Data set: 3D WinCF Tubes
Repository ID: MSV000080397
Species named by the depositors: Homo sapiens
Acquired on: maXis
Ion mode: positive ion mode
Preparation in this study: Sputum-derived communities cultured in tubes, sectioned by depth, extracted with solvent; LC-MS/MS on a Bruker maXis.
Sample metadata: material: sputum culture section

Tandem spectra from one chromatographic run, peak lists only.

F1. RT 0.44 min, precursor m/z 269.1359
main peaks (> 25 %): 137.0451	152.0555. other peaks (≤ 25 %): 86.0968	87.1001	94.0420	101.0601	104.0535	110.0340	110.0672	118.0828	119.0341	120.0548	132.0989	135.0278	136.0621	138.0468	153.0633	197.0715.

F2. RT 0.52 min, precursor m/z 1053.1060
main peaks (> 25 %): 922.0102. other peaks (≤ 25 %): 114.8889	121.0610	132.0978	170.0565	204.0415	220.0351	242.0209	258.0012	715.4509	839.4719	922.1339	923.0054	924.0173.

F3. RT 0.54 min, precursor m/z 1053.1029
main peaks (> 25 %): 922.0101	923.0162. other peaks (≤ 25 %): 132.1024	132.1240	170.0587	190.0336	204.0672	220.0321	258.9728	617.6450	657.8034	922.1862	927.1790.

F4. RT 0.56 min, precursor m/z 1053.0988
main peaks (> 25 %): 922.0084. other peaks (≤ 25 %): 121.0656	132.0995	204.0584	220.0356	241.9944	242.0167	257.9948	319.0999	577.8330	589.8553	808.4842	922.1959	923.0106	924.0004.

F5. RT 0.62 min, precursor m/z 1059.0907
main peaks (> 25 %): 121.0635	138.0907	922.0010. other peaks (≤ 25 %): 91.0511	122.0656	139.0953	179.1188	204.0370	204.0630	220.0401	243.0020	649.4435	922.2251	923.0045	924.0148	1009.2932.

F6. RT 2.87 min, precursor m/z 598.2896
main peaks (> 25 %): 143.1167	171.0761	189.0875	428.2040	430.1960	513.2360	513.7354	514.7474. other peaks (≤ 25 %): 147.1101	187.0692	189.1120	214.1560	242.1201	360.2068	405.1950	412.2214	428.6982	514.2409.

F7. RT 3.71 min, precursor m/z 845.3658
main peaks (> 25 %): 341.1482	470.1890	635.2639	636.2706	680.2881	681.2975. other peaks (≤ 25 %): 204.0924	213.0880	230.1112	342.1524	441.2146	442.1957	551.2448	600.2235	617.2526	618.2420	637.2610	662.2704.

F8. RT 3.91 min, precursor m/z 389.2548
main peaks (> 25 %): 178.1186	205.1304. other peaks (≤ 25 %): 66.0942	81.0655	123.1151	143.0589	182.0624	184.1343	202.1080	206.1357	218.9796	231.0580	245.1496	265.1024	284.2066	302.1967	303.1685	328.0963.

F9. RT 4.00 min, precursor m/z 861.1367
main peaks (> 25 %): 846.8768	861.1364. other peaks (≤ 25 %): 263.1478	450.8014	492.1624	588.9232	655.5562	670.8261	673.3047	773.0412	788.1359	800.0559	842.0880	853.1125	857.3736	858.0256	859.0507	859.6268.

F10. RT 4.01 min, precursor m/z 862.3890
main peaks (> 25 %): 136.0682	161.0932	206.1366	472.9675	563.1337	664.9697	703.6270	745.5945	756.6537	825.9514	835.2837	840.1453	856.4717	857.6821	858.1246	859.6276	860.8867	862.3875.

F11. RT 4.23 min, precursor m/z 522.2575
main peaks (> 25 %): 205.0930	227.1022	302.1516. other peaks (≤ 25 %): 46.9164	158.0873	166.0891	175.0700	199.1049	287.1061	298.1798	299.3251	304.1128	326.1684	327.1742	371.1936	399.1863	401.2378	417.2077.

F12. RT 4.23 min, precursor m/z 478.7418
main peaks (> 25 %): 189.0881	205.0959	217.0819	227.0997	302.1511	303.1502. other peaks (≤ 25 %): 86.0941	126.0500	132.1009	199.1082	205.1503	213.1592	228.1075	278.1502	313.1586	326.1744	358.8651	360.0749.

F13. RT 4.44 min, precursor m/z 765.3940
main peaks (> 25 %): 226.1532	302.1503. other peaks (≤ 25 %): 115.0846	147.8367	160.0429	172.1145	187.1046	211.1441	226.1989	254.1490	303.1533	312.1921	365.1891	436.2533	437.2709	464.2456	476.3544	555.2888.

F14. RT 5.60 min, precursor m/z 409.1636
main peaks (> 25 %): 409.1651. other peaks (≤ 25 %): 102.0918	105.0638	107.0866	121.1026	145.0449	165.1375	180.1284	190.9581	214.9071	233.0233	249.0412	290.1101	295.1545	307.0053	325.0575	367.2661	371.1466.

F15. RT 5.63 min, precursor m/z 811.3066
main peaks (> 25 %): 425.1372	426.1426. other peaks (≤ 25 %): 296.8371	338.1532	351.0941	369.0204	387.1858	398.6953	409.1681	420.1633	425.2016	425.2889	427.1326	428.1418	533.9324	543.9879	576.6916	670.4765.

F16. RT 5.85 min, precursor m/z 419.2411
main peaks (> 25 %): 419.2387. other peaks (≤ 25 %): 145.0534	149.0209	150.0954	157.9997	184.1308	200.9129	224.1873	295.1576	315.0150	318.9789	319.2310	327.1822	336.1527	337.2048	345.1942	361.2411	390.2737.

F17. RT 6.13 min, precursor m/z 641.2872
main peaks (> 25 %): 300.1113	367.1489	434.1874	434.6893. other peaks (≤ 25 %): 119.0848	224.1246	228.2682	233.0781	234.0770	301.1149	337.1299	368.1527	368.6533	426.1822	435.1989	436.1874	455.2220	586.2145.

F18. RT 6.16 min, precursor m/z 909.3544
main peaks (> 25 %): 437.1950	491.1330. other peaks (≤ 25 %): 184.0802	278.0905	369.2035	438.0831	438.2009	439.2018	453.6589	471.1690	490.1364	492.1254	493.3408	495.1512	497.1543	498.1481	499.1656	500.1720.

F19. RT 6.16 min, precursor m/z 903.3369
main peaks (> 25 %): 437.1906	489.1354	490.1389	491.1346. other peaks (≤ 25 %): 156.0816	184.0742	244.8707	438.2069	453.1552	469.3388	470.1530	471.1722	491.2499	492.1314	627.5539	629.5636	853.3853	868.4504.

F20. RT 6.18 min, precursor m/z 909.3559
main peaks (> 25 %): 437.1924	438.2006	499.1653	500.1658. other peaks (≤ 25 %): 158.9080	179.1105	318.0032	318.1025	332.1810	449.1145	491.1302	492.1477	495.1539	498.1734	500.0563	628.5300	649.0726	907.0156.

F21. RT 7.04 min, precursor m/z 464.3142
main peaks (> 25 %): 292.3021	327.2817. other peaks (≤ 25 %): 140.8987	166.0814	184.0769	189.1248	198.0521	235.1278	265.9445	280.6955	292.0446	293.2987	296.3036	304.1072	310.3143	332.3153	390.2700	435.1425.

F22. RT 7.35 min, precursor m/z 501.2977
main peaks (> 25 %): 443.2543	461.2653. other peaks (≤ 25 %): 120.9648	161.0833	165.1095	168.0832	195.0017	207.0911	237.7597	242.2805	315.1967	341.3067	360.8224	381.2994	443.3260	461.3239	462.2700	499.3928.

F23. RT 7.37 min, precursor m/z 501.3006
main peaks (> 25 %): 461.2652. other peaks (≤ 25 %): 120.9651	133.0826	140.0670	145.9949	176.9912	183.1127	194.9995	285.3136	341.3066	345.2521	359.2061	419.9885	440.2828	443.2528	444.2674	461.4017	462.2695.

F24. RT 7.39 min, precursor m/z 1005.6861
main peaks (> 25 %): 524.3719	525.3734. other peaks (≤ 25 %): 104.1023	105.1084	184.0711	242.0665	505.3175	506.3569	507.3724	523.2919	524.4623	524.9393	525.4435	526.2853	526.3732	527.2874	546.3513	547.3511.

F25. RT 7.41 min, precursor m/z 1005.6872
main peaks (> 25 %): 524.3714	525.3741. other peaks (≤ 25 %): 104.1049	184.0694	450.6912	487.2703	487.3582	493.0311	506.3644	516.2678	524.4359	526.2885	526.3729	527.4246	528.6579	546.3488	547.3566	605.3159.

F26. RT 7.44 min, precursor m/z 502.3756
main peaks (> 25 %): 341.3064	461.2634. other peaks (≤ 25 %): 111.1146	121.0633	126.0546	133.0890	133.1096	145.9984	166.0918	193.1234	221.1468	247.2047	291.2354	312.1501	335.2609	381.2945	443.2590	462.2739.

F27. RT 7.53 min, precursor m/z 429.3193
main peaks (> 25 %): 429.3211. other peaks (≤ 25 %): 91.0530	112.1079	121.1004	138.1375	162.0509	168.0818	184.0735	208.1365	228.0974	235.1797	294.1070	311.1639	324.2158	325.3406	350.2825	356.3317	423.8512.

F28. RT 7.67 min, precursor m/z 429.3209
main peaks (> 25 %): 429.3181. other peaks (≤ 25 %): 95.0800	120.0003	124.9944	144.0808	161.1286	176.0670	200.0293	233.2296	244.8615	282.1995	298.2050	311.3021	326.0436	351.2765	354.3157	425.7685	427.1847.

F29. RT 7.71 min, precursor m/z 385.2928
main peaks (> 25 %): 324.3244	385.2938. other peaks (≤ 25 %): 114.0929	132.0405	148.0639	152.1138	163.0925	184.0715	246.8750	277.9778	297.2799	324.9712	325.3274	326.3424	342.2741	344.1448	344.1965	357.2438.

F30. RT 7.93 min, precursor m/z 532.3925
main peaks (> 25 %): 87.0369	132.9856	149.1228	164.0114	261.1427	264.1309	328.1935	334.2240	344.8754	369.3356	378.3344	394.3725	523.9067	532.3889. other peaks (≤ 25 %): 126.0522	229.1974	297.2103	315.1457.

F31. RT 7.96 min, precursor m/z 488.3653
main peaks (> 25 %): 207.0632	488.3629. other peaks (≤ 25 %): 84.0767	128.0668	137.0858	158.0224	179.0735	189.0511	200.9132	205.1647	213.0752	214.8867	219.0592	292.1909	310.2936	314.2009	348.9409	387.1663.

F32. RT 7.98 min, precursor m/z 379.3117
main peaks (> 25 %): 379.3122. other peaks (≤ 25 %): 93.0671	97.0655	98.9805	135.0822	137.0974	164.1045	182.0819	182.1122	183.0791	184.0716	185.0140	186.2165	195.0841	197.1133	209.1471	255.8917	333.3018.

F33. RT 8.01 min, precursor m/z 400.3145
main peaks (> 25 %): 91.0623	111.0452	119.0938	184.0727	217.1077	268.1271	313.1971	400.3101. other peaks (≤ 25 %): 86.0899	115.0311	125.0009	130.0561	136.9321	162.1013	185.0814	215.0904	264.2668	341.2302.

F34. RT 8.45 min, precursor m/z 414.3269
main peaks (> 25 %): 81.0636	86.0936	120.0894	124.9942	184.0756	253.0501	326.1329	375.6747	414.3286. other peaks (≤ 25 %): 129.0718	155.0080	157.0989	161.0400	195.0088	248.1318	265.2768	283.2352	339.1988.

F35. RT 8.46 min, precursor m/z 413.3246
main peaks (> 25 %): 413.3283. other peaks (≤ 25 %): 95.0857	103.0298	124.9942	129.0560	140.0621	144.0747	157.0990	163.1076	173.1328	217.1067	227.0835	264.2677	265.2704	266.1647	305.2797	346.3089	351.3543.

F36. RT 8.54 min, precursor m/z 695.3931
main peaks (> 25 %): 184.0737	695.3925. other peaks (≤ 25 %): 86.0920	133.0844	136.0731	241.1002	293.1740	324.1517	374.9710	383.2147	430.1164	472.3504	550.3773	581.3175	644.4285	664.2996	678.5204	679.4734.

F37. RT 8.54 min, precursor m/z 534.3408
main peaks (> 25 %): 422.2176	423.2146	534.3436. other peaks (≤ 25 %): 104.0617	104.1043	117.0550	119.0817	184.0691	267.1165	268.1669	279.0299	330.0838	349.3126	350.3350	366.1397	395.3520	396.6740	479.2880.

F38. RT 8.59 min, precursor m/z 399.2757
main peaks (> 25 %): 153.0536. other peaks (≤ 25 %): 86.0937	97.0244	122.8369	125.0003	125.0612	139.0408	155.1444	164.0791	171.0573	173.0677	212.2287	264.2685	279.1192	310.3440	348.0242	360.1877	382.3664.

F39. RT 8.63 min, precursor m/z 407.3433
main peaks (> 25 %): 407.3443. other peaks (≤ 25 %): 104.1042	125.0011	182.0835	183.0823	184.0731	195.0904	209.1084	224.1279	238.7966	264.2697	265.1801	270.2343	302.0482	302.8571	328.1828	401.4385	402.3830.

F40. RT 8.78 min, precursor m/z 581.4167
main peaks (> 25 %): 397.3683	398.3697	477.3359. other peaks (≤ 25 %): 106.0455	155.0102	223.1435	242.0449	280.1551	317.1881	336.2168	341.3143	354.2278	367.2194	409.2742	410.3625	497.3680	578.5370	581.4104.

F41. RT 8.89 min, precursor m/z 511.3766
main peaks (> 25 %): 175.1133	202.1232	203.1257	248.1291	266.1406. other peaks (≤ 25 %): 98.0904	117.0612	117.0935	121.0667	174.1225	219.1722	220.1299	221.1193	228.0821	230.1179	249.1310	267.1423	322.2036.

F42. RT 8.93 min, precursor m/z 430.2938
main peaks (> 25 %): 139.0729	318.1678	430.2938. other peaks (≤ 25 %): 95.0877	120.0813	121.0662	123.0749	149.0588	150.0669	153.0862	177.1122	181.0900	185.0788	195.0647	241.1496	306.8900	319.1641	335.3041.

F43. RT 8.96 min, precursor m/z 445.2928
main peaks (> 25 %): 445.2926. other peaks (≤ 25 %): 95.0819	105.0698	125.0588	146.0607	171.0000	177.0653	184.0760	197.0798	235.1094	277.1168	302.2520	334.1646	334.2167	346.2204	389.2279	390.2251	443.3453.

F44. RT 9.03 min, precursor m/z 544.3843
main peaks (> 25 %): 161.0592	179.0698	207.0621	225.0761. other peaks (≤ 25 %): 119.0831	133.0649	162.0603	182.9916	189.0553	200.1754	210.1659	226.0766	243.0860	275.0953	350.1967	419.2553	447.3597	490.3339.

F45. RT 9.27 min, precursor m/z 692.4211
main peaks (> 25 %): 184.0709	689.4478	692.4223. other peaks (≤ 25 %): 127.1146	185.0815	237.1652	279.1203	365.2448	372.2194	413.2371	490.3194	547.4766	549.4864	549.5283	550.5256	616.4739	690.4867	690.6216.

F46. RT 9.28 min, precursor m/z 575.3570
main peaks (> 25 %): 351.1076	575.3573. other peaks (≤ 25 %): 189.0893	197.0436	205.0907	207.0939	251.0916	252.1217	264.2681	317.1747	370.3504	403.2123	408.4105	437.4027	463.2343	515.3279	572.3875	573.4241.

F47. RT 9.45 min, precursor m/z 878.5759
main peaks (> 25 %): 184.0716	283.9990	305.9811	323.0283	415.1789	471.2396	472.2463	527.3024	563.2283	581.2410	582.2365	603.5282	637.2962	638.3032	675.3479	690.6412	731.4110. other peaks (≤ 25 %): 564.2315.

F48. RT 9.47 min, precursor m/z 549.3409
main peaks (> 25 %): 184.0706	185.0825	225.0771	264.2661	411.3835	549.3403. other peaks (≤ 25 %): 139.0712	161.0631	181.0847	183.0669	226.0803	377.2004	437.2164	438.2269	439.2240	489.3188	546.3795	547.3807.

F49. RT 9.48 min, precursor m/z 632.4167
main peaks (> 25 %): 211.0975	233.0856	251.0914	572.3953	632.4103. other peaks (≤ 25 %): 162.1015	184.0698	263.1479	291.1494	293.1680	308.1534	363.2361	520.3095	569.3892	573.3885	629.4492	630.4053	630.5206.

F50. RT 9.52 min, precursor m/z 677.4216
main peaks (> 25 %): 617.4018	677.4229. other peaks (≤ 25 %): 86.0900	124.1202	131.0078	144.0472	176.9119	235.1015	252.2636	495.2614	505.2793	532.5411	535.4767	536.4980	565.2990	607.4004	608.3932	642.4305.

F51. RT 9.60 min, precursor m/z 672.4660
main peaks (> 25 %): 207.1021	208.1076	235.0962	279.0859	280.0893	297.0956	353.1587	670.4349. other peaks (≤ 25 %): 132.0999	187.0760	217.0856	233.0779	251.0892	261.0744	346.1656	617.4058	669.4706	672.4571.

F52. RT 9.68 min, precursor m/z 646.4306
main peaks (> 25 %): 646.4286. other peaks (≤ 25 %): 205.0867	223.0967	234.1495	235.1519	244.1348	262.1440	280.1568	281.1538	282.1577	415.2707	474.2850	534.3055	584.3944	586.4097	587.4111	590.4026	644.4155.

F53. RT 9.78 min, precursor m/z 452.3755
main peaks (> 25 %): 136.1127	150.0893	153.0500	164.1081	182.1182	301.1429	413.2679	414.2693. other peaks (≤ 25 %): 95.0839	109.1057	113.0929	125.0277	137.1114	168.1062	171.0052	208.0963	210.1115	289.1778.

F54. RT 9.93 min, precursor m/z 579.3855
main peaks (> 25 %): 579.3829. other peaks (≤ 25 %): 99.0812	118.0829	164.9151	166.0940	179.1371	197.0768	200.1190	230.1160	243.0759	269.0523	309.9164	316.0706	403.3560	423.4169	465.2387	467.2569	577.3774.

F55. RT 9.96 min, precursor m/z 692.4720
main peaks (> 25 %): 632.4466	633.4541	689.5120	692.4739. other peaks (≤ 25 %): 122.0648	139.8672	184.0732	200.0997	201.0766	201.0992	228.0902	246.1062	498.3535	549.4803	551.5059	580.3940	688.5030	690.5409.

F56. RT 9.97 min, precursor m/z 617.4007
main peaks (> 25 %): 505.2739	615.5837	617.3970. other peaks (≤ 25 %): 95.0801	116.0677	138.0529	163.1765	174.1154	183.2123	185.0763	187.0775	192.0034	205.1191	362.2321	375.1363	505.3875	562.3185	615.4073.

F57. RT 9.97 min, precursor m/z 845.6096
main peaks (> 25 %): 184.0735	845.6100. other peaks (≤ 25 %): 86.0919	117.0722	117.0894	185.0786	206.0911	208.1423	279.0852	297.1003	298.1014	406.1817	506.1967	506.5099	658.6651	661.6136	842.6704	843.6547.

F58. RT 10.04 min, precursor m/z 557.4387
main peaks (> 25 %): 557.4401. other peaks (≤ 25 %): 99.0833	101.0739	112.0362	125.0032	235.0576	237.1100	262.2553	279.1589	289.1844	295.2567	313.3028	421.9500	511.3928	517.4054	554.3098	554.3893	554.9324.

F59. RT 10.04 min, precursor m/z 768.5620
main peaks (> 25 %): 184.0723	186.0753	625.5259	626.5204	768.5693. other peaks (≤ 25 %): 98.1062	138.0673	165.0148	175.0292	339.2870	467.3685	630.5621	760.5806	764.5109	764.6116	765.4780	766.4619	766.5300.

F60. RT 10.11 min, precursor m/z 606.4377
main peaks (> 25 %): 276.1593	322.1651	323.1697	434.2914. other peaks (≤ 25 %): 192.0632	216.0596	216.1385	235.1352	258.1502	264.2680	277.1547	304.1530	324.1643	416.2879	435.2925	546.4147	603.4131	606.4351.

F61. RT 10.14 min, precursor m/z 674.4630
main peaks (> 25 %): 335.2198	391.2833	477.3223	671.4886	672.4880	674.4639. other peaks (≤ 25 %): 95.0820	131.0967	233.0841	239.0921	240.0949	279.0880	294.1350	295.1370	312.1406	417.2990	502.3311	672.6362.

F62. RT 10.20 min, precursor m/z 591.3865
main peaks (> 25 %): 213.0739	479.2597	545.3602	591.3869. other peaks (≤ 25 %): 167.0702	177.0545	185.0794	193.0442	211.0600	327.3461	391.2823	419.2394	420.2434	480.2558	531.3724	588.4169	588.5500	589.4106.

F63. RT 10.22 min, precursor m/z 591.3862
main peaks (> 25 %): 193.0495	211.0620	213.0756	479.2599	531.3646	589.3975	591.3843. other peaks (≤ 25 %): 167.0676	184.0740	311.3142	335.2152	419.2437	425.3907	474.2886	475.3034	545.3600	588.5511	589.5447.

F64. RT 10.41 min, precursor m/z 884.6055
main peaks (> 25 %): 884.6058. other peaks (≤ 25 %): 102.0917	122.0962	184.0741	207.2081	244.0688	278.1501	280.0937	283.0294	305.9795	325.1020	355.1428	367.2351	393.1969	520.3525	593.3306	659.5114	828.5982.

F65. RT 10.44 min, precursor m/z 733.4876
main peaks (> 25 %): 184.0733	733.4857. other peaks (≤ 25 %): 124.9995	156.1166	178.8821	279.0828	280.0862	297.0975	340.2878	355.2820	561.3411	575.5049	591.5326	622.3787	658.4050	673.4639	730.5356	731.5446.

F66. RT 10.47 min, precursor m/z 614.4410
main peaks (> 25 %): 502.3164	614.4391. other peaks (≤ 25 %): 118.0836	149.1206	155.0653	168.9244	222.1475	239.0876	251.1538	277.1315	281.0656	339.2875	356.8611	390.1866	391.1855	428.2348	503.3208	611.4114.

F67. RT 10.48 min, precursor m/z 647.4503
main peaks (> 25 %): 535.3268	647.4523. other peaks (≤ 25 %): 99.0775	126.1015	192.0365	236.2052	253.0717	264.2682	282.2799	335.2173	423.2000	517.3127	536.3306	537.3373	537.4153	630.6459	632.6343	644.6451.

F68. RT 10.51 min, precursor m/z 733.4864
main peaks (> 25 %): 184.0731	733.4887. other peaks (≤ 25 %): 58.0253	138.0886	185.0754	235.0560	253.0691	297.1013	339.2966	478.3397	561.3442	591.5512	592.5298	673.4642	674.4543	674.4938	680.4220	731.5250.

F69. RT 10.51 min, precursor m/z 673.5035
main peaks (> 25 %): 673.5037. other peaks (≤ 25 %): 101.0741	109.1031	133.0857	155.1793	186.1842	253.1362	294.1414	294.2027	335.2171	341.3339	485.2553	504.3428	613.5665	614.4258	670.4448	671.4349	671.6254.

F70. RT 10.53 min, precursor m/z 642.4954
main peaks (> 25 %): 163.0743	181.0484	207.0655	209.0799	235.0615	253.0717	254.0747. other peaks (≤ 25 %): 133.0659	135.0823	151.0800	164.0773	181.0894	182.0556	236.0737	243.2003	271.0849	507.4034	535.3358.

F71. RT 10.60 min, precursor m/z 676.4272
main peaks (> 25 %): 335.2020	673.5042	674.5087	676.4275. other peaks (≤ 25 %): 93.0672	115.0165	128.1524	179.1082	245.0858	264.2606	274.1569	520.3692	530.4340	585.5347	595.5515	655.6082	673.6432	674.6564.

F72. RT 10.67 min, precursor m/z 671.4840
main peaks (> 25 %): 119.0841	155.1000	265.2775	615.4885	669.4546	671.4819. other peaks (≤ 25 %): 161.1060	163.0801	235.9365	255.1516	293.2181	299.2464	334.2609	340.2990	392.2562	470.2487	612.5033	635.4073.

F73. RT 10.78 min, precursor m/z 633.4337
main peaks (> 25 %): 264.2670	521.3063	633.4356. other peaks (≤ 25 %): 92.0516	149.1328	195.0981	217.0808	221.1325	252.0493	319.1853	331.2331	351.2582	376.0918	394.2783	409.1779	410.1803	522.3087	563.4600.

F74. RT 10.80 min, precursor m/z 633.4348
main peaks (> 25 %): 521.3116	633.4347. other peaks (≤ 25 %): 137.1301	177.1237	207.1054	208.0018	213.0752	224.0566	224.2500	241.0729	292.1603	294.8063	311.0974	522.3138	523.3270	563.5211	631.3984	631.5173.
